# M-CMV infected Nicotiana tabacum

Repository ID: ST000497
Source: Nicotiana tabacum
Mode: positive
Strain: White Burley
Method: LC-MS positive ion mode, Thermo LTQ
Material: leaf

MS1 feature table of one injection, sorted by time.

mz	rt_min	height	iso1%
883.0	4.55	1.4e4	-
823.5	4.56	3.5e4	54
926.8	4.57	4.1e4	-
398.6	4.58	2.6e4	-
377.3	4.58	2.6e4	-
509.8	4.58	1.8e4	-
570.6	4.58	1.5e4	-
479.3	4.58	1.5e4	-
214.3	4.58	2.1e4	-
303.5	4.58	2.1e4	-
215.2	4.58	2.1e4	-
290.3	4.58	1.7e4	-
501.4	4.58	1.5e4	-
363.3	4.58	1.5e4	-
237.2	4.59	1.9e4	-
365.4	4.59	1.8e4	-
528.7	4.60	1.6e4	-
506.5	4.60	1.4e4	-
272.2	4.60	4.6e4	-
255.2	4.60	3.9e4	-
288.2	4.60	3.3e4	-
293.3	4.60	3.1e4	-
352.4	4.60	3.1e4	-
277.2	4.60	2.4e4	-
761.4	4.60	2.3e4	-
532.7	4.60	2.0e4	-
804.7	4.61	5.9e4	-
530.7	4.61	3.5e4	-
803.4	4.61	3.1e4	-
271.4	4.61	2.3e4	-
510.4	4.61	2.3e4	-
827.0	4.61	2.0e4	-
519.3	4.61	2.0e4	-
312.3	4.61	2.0e4	-
532.5	4.61	1.5e4	-
537.0	4.61	1.5e4	-
858.5	4.61	1.4e4	67
429.5	4.61	1.4e4	-
434.9	4.62	5.4e4	-
564.5	4.62	3.7e4	38
772.5	4.62	2.7e4	-
299.2	4.62	1.7e4	-
230.4	4.62	5.8e4	-
440.1	4.62	4.3e4	-
134.1	4.62	2.4e4	-
254.2	4.62	2.1e4	-
282.3	4.62	1.7e4	-
762.5	4.62	1.7e4	51
551.4	4.62	1.6e4	-
902.2	4.62	1.5e4	-
240.1	4.62	1.5e4	-
216.3	4.63	5.0e4	-
473.4	4.64	6.8e4	-
391.2	4.64	6.1e4	-
386.1	4.64	3.8e4	37
392.2	4.64	2.8e4	-
777.2	4.64	2.6e4	-
672.2	4.64	2.5e4	-
393.4	4.64	2.3e4	-
541.5	4.64	1.9e4	-
388.2	4.64	4.9e4	-
395.4	4.64	4.2e4	-
373.2	4.64	4.0e4	-
777.5	4.64	3.8e4	30
372.3	4.64	3.1e4	-
327.4	4.64	2.3e4	-
371.2	4.64	2.1e4	-
536.2	4.64	2.1e4	-
464.3	4.64	1.7e4	-
465.3	4.64	1.6e4	-
325.4	4.65	2.7e4	-
326.3	4.65	2.0e4	-
256.2	4.66	3.4e4	-
352.5	4.66	2.8e4	-
736.3	4.66	2.2e4	-
261.3	4.66	1.7e4	-
650.7	4.66	1.7e4	-
320.3	4.66	1.7e4	-
463.1	4.66	1.5e4	-
834.8	4.66	1.5e4	-
316.3	4.67	5.6e4	34
338.3	4.67	2.9e4	-
677.1	4.67	2.4e4	-
329.4	4.67	2.3e4	-
284.3	4.67	2.0e4	-
513.5	4.67	2.0e4	-
512.4	4.67	2.0e4	-
432.4	4.67	1.8e4	-
312.3	4.67	1.7e4	-
298.4	4.67	1.6e4	-
269.4	4.67	6.9e4	-
337.4	4.67	6.5e4	-
330.4	4.67	6.3e4	-
313.5	4.67	6.3e4	-
426.3	4.67	5.0e4	42
431.4	4.67	3.3e4	-
794.3	4.67	3.0e4	-
335.4	4.67	2.5e4	-
270.4	4.67	2.3e4	-
267.3	4.67	2.0e4	-
664.4	4.67	1.7e4	-
93.0	4.70	7.0e4	-
441.4	4.70	6.3e4	-
466.1	4.70	6.1e4	34
523.5	4.70	5.2e4	39
471.4	4.70	3.7e4	40
518.2	4.70	3.6e4	-
91.0	4.70	2.8e4	-
509.5	4.70	2.8e4	-
435.7	4.70	2.4e4	-
436.5	4.70	6.8e4	-
235.1	4.70	6.6e4	-
389.4	4.70	3.6e4	-
174.2	4.70	2.4e4	-
539.4	4.70	1.8e4	-
414.5	4.70	1.7e4	-
411.4	4.70	1.5e4	-
365.4	4.70	1.4e4	-
479.4	4.71	7.0e4	31
292.3	4.71	3.4e4	-
358.3	4.71	2.4e4	-
236.2	4.71	2.4e4	-
474.3	4.71	2.1e4	-
593.4	4.71	1.9e4	-
224.1	4.71	1.7e4	-
127.1	4.71	1.6e4	-
588.3	4.72	3.1e4	45
363.5	4.72	2.0e4	-
245.2	4.72	2.0e4	-
594.6	4.72	1.5e4	-
778.2	4.72	1.5e4	-
223.1	4.73	6.1e4	-
258.2	4.73	3.9e4	27
339.4	4.73	3.9e4	-
461.7	4.73	1.7e4	-
442.4	4.73	1.7e4	-
234.1	4.73	6.3e4	-
239.2	4.73	3.1e4	-
419.3	4.73	2.1e4	-
521.4	4.73	2.0e4	-
434.4	4.73	1.5e4	-
545.5	4.74	5.2e4	34
540.3	4.74	2.1e4	-
688.4	4.74	2.0e4	-
689.4	4.74	1.6e4	-
287.2	4.75	6.1e4	-
588.2	4.75	5.1e4	-
501.6	4.75	3.4e4	-
593.6	4.75	2.3e4	-
404.3	4.75	1.8e4	-
427.5	4.76	5.8e4	-
97.8	4.76	5.7e4	-
457.5	4.76	4.5e4	30
300.3	4.76	3.2e4	-
511.5	4.76	1.9e4	-
94.1	4.76	1.8e4	-
866.7	4.76	1.6e4	-
869.6	4.76	1.4e4	-
216.2	4.76	6.6e4	-
820.5	4.76	5.3e4	-
822.7	4.76	4.0e4	-
849.5	4.76	2.9e4	68
803.4	4.76	2.5e4	-
867.3	4.76	2.4e4	-
831.6	4.76	2.3e4	60
221.1	4.76	2.3e4	-
858.4	4.76	1.8e4	-
452.3	4.76	1.7e4	-
891.1	4.76	1.6e4	-
904.4	4.76	1.4e4	-
826.9	4.77	5.6e4	-
296.3	4.77	2.5e4	-
825.6	4.77	1.9e4	-
350.5	4.78	4.3e4	-
340.5	4.78	2.1e4	-
160.2	4.78	1.8e4	-
384.7	4.78	3.1e4	-
911.7	4.78	1.4e4	-
405.3	4.79	1.5e4	-
612.6	4.79	1.5e4	-
288.4	4.80	8.0e4	-
427.4	4.80	7.5e4	40
201.1	4.80	5.9e4	-
406.5	4.80	3.3e4	-
398.3	4.80	3.0e4	-
819.1	4.80	1.8e4	-
407.6	4.80	1.6e4	-
674.7	4.80	1.5e4	-
214.2	4.80	5.4e4	-
272.4	4.80	2.7e4	-
873.6	4.80	2.6e4	64
489.3	4.80	2.3e4	-
729.7	4.80	1.6e4	-
894.6	4.80	1.5e4	-
818.7	4.80	1.5e4	-
316.5	4.81	4.1e4	-
852.4	4.81	2.1e4	-
686.4	4.81	1.5e4	-
212.2	4.81	1.5e4	-
695.4	4.82	3.8e4	44
891.6	4.82	2.3e4	-
732.7	4.82	2.3e4	-
927.3	4.82	1.7e4	-
851.7	4.82	1.5e4	-
604.4	4.82	1.4e4	-
710.3	4.83	6.8e4	32
673.0	4.83	5.0e4	-
713.5	4.83	4.7e4	34
656.5	4.83	4.6e4	40
558.0	4.83	4.4e4	-
723.5	4.83	3.5e4	-
385.4	4.83	3.2e4	-
675.8	4.83	3.1e4	-
658.1	4.83	2.7e4	-
712.6	4.83	2.5e4	-
721.5	4.83	2.4e4	68
720.6	4.83	2.3e4	-
736.7	4.83	2.1e4	-
638.6	4.83	2.0e4	52
715.4	4.83	2.0e4	-
716.2	4.83	1.9e4	-
628.5	4.83	1.8e4	-
737.7	4.83	1.7e4	73
381.5	4.83	1.6e4	-
732.5	4.83	1.5e4	-
310.4	4.83	3.1e4	-
505.6	4.83	2.9e4	54
558.4	4.83	2.2e4	-
413.3	4.83	1.9e4	-
629.5	4.83	1.9e4	-
927.7	4.83	1.9e4	-
394.3	4.83	1.6e4	-
419.5	4.84	6.7e4	36
397.1	4.84	4.2e4	-
418.7	4.84	4.2e4	-
593.9	4.84	4.0e4	-
373.4	4.84	3.5e4	-
595.1	4.84	3.1e4	-
459.5	4.84	2.9e4	-
448.3	4.84	2.0e4	-
382.4	4.84	1.6e4	-
671.5	4.84	1.5e4	-
494.5	4.84	1.5e4	-
334.5	4.85	3.2e4	-
504.5	4.85	2.4e4	-
543.6	4.85	2.4e4	-
437.3	4.85	1.9e4	-
544.6	4.85	1.4e4	-
429.3	4.85	6.2e4	30
240.2	4.85	5.5e4	21
268.3	4.85	5.3e4	-
514.4	4.85	4.3e4	-
515.4	4.85	2.8e4	-
575.6	4.85	2.0e4	-
272.3	4.85	1.8e4	-
273.3	4.85	1.8e4	-
464.3	4.86	3.9e4	31
859.5	4.86	1.4e4	-
501.6	4.86	3.0e4	-
822.4	4.86	1.8e4	-
538.4	4.86	1.5e4	-
586.6	4.87	2.8e4	-
235.2	4.87	2.8e4	-
508.5	4.87	2.2e4	-
881.8	4.87	1.9e4	-
726.6	4.87	1.9e4	-
639.8	4.87	1.6e4	-
194.3	4.87	1.5e4	-
869.0	4.87	1.5e4	-
614.3	4.87	1.5e4	-
173.1	4.88	2.7e4	-
616.1	4.88	2.1e4	-
537.6	4.88	1.9e4	-
610.4	4.88	1.8e4	-
440.5	4.88	1.5e4	-
648.5	4.88	1.5e4	-
250.3	4.89	3.0e4	-
578.5	4.89	1.5e4	-
582.6	4.89	1.5e4	-
244.3	4.89	7.1e4	-
433.4	4.89	1.8e4	-
441.4	4.89	1.6e4	-
445.4	4.89	1.6e4	-
726.2	4.90	5.5e4	-
331.3	4.90	4.8e4	-
731.7	4.90	4.6e4	56
456.5	4.90	3.2e4	-
688.7	4.90	2.1e4	-
626.6	4.90	2.1e4	-
524.3	4.90	2.0e4	-
477.6	4.90	2.0e4	-
703.8	4.90	1.8e4	-
585.5	4.90	1.8e4	-
668.9	4.90	1.7e4	-
867.8	4.90	1.7e4	-
741.8	4.90	1.7e4	-
620.5	4.90	1.6e4	-
519.5	4.90	1.6e4	-
682.6	4.90	1.6e4	-
619.7	4.90	1.6e4	-
668.0	4.90	1.5e4	-
573.7	4.90	1.5e4	-
516.5	4.90	1.5e4	-
759.5	4.90	1.5e4	-
554.8	4.90	1.5e4	-
679.7	4.90	1.4e4	-
332.4	4.91	3.2e4	-
730.9	4.91	2.7e4	-
580.9	4.91	2.3e4	-
521.2	4.91	1.9e4	-
518.5	4.91	1.6e4	-
907.4	4.91	1.6e4	-
789.7	4.91	1.6e4	-
949.6	4.91	1.5e4	-
536.3	4.91	1.5e4	-
326.3	4.91	5.8e4	-
615.5	4.91	1.8e4	-
669.7	4.91	1.8e4	-
539.7	4.91	1.8e4	-
628.0	4.91	1.8e4	-
725.7	4.91	1.6e4	-
654.9	4.91	1.6e4	-
884.4	4.91	1.5e4	-
782.6	4.91	1.5e4	-
736.4	4.91	1.4e4	-
673.1	4.91	1.4e4	-
756.8	4.91	1.4e4	-
322.2	4.92	5.4e4	36
86.4	4.92	4.3e4	-
500.4	4.92	2.0e4	-
617.7	4.92	1.9e4	-
413.4	4.92	1.8e4	-
340.2	4.93	4.7e4	-
223.2	4.93	4.1e4	-
339.5	4.93	3.4e4	-
594.6	4.93	2.4e4	56
687.6	4.93	2.4e4	-
527.6	4.93	1.9e4	-
499.5	4.93	1.9e4	-
314.3	4.93	1.8e4	-
862.4	4.93	1.8e4	-
672.0	4.93	1.8e4	-
829.7	4.93	1.7e4	-
488.4	4.93	1.7e4	-
651.8	4.93	1.6e4	-
636.8	4.93	1.6e4	-
662.5	4.93	1.5e4	-
974.7	4.93	1.4e4	-
649.5	4.93	1.4e4	-
462.3	4.93	1.4e4	-
244.3	4.93	7.2e4	-
505.4	4.93	4.4e4	-
506.6	4.93	2.9e4	-
563.4	4.93	2.0e4	-
692.5	4.93	1.7e4	-
611.4	4.93	1.7e4	-
484.4	4.93	1.6e4	-
604.1	4.93	1.5e4	-
633.6	4.93	1.5e4	-
598.9	4.93	1.4e4	-
529.6	4.94	7.5e4	-
452.4	4.94	2.3e4	-
727.8	4.94	1.9e4	-
453.4	4.94	1.9e4	-
989.6	4.94	1.8e4	52
549.4	4.94	1.8e4	-
749.5	4.94	1.5e4	-
635.6	4.94	1.4e4	-
375.4	4.95	5.2e4	-
313.3	4.95	5.0e4	-
739.3	4.95	4.7e4	-
387.5	4.95	3.9e4	-
727.3	4.95	3.6e4	-
741.5	4.95	3.1e4	-
880.9	4.95	2.7e4	-
678.2	4.95	2.6e4	68
733.6	4.95	2.3e4	-
596.2	4.95	2.3e4	-
717.6	4.95	2.2e4	-
420.4	4.95	2.1e4	-
415.3	4.95	1.9e4	-
630.7	4.95	1.9e4	-
511.5	4.95	1.7e4	-
601.8	4.95	1.7e4	-
715.6	4.95	1.6e4	-
684.2	4.95	8.1e4	46
227.3	4.95	7.9e4	-
295.3	4.95	6.7e4	-
705.5	4.95	4.3e4	72
677.5	4.95	3.4e4	-
740.7	4.95	3.2e4	-
607.6	4.95	2.6e4	-
737.8	4.95	2.5e4	-
689.7	4.95	2.1e4	-
909.7	4.95	2.0e4	-
579.5	4.95	1.9e4	-
417.3	4.95	1.9e4	-
443.3	4.95	1.8e4	-
676.5	4.95	1.8e4	-
704.7	4.95	1.7e4	-
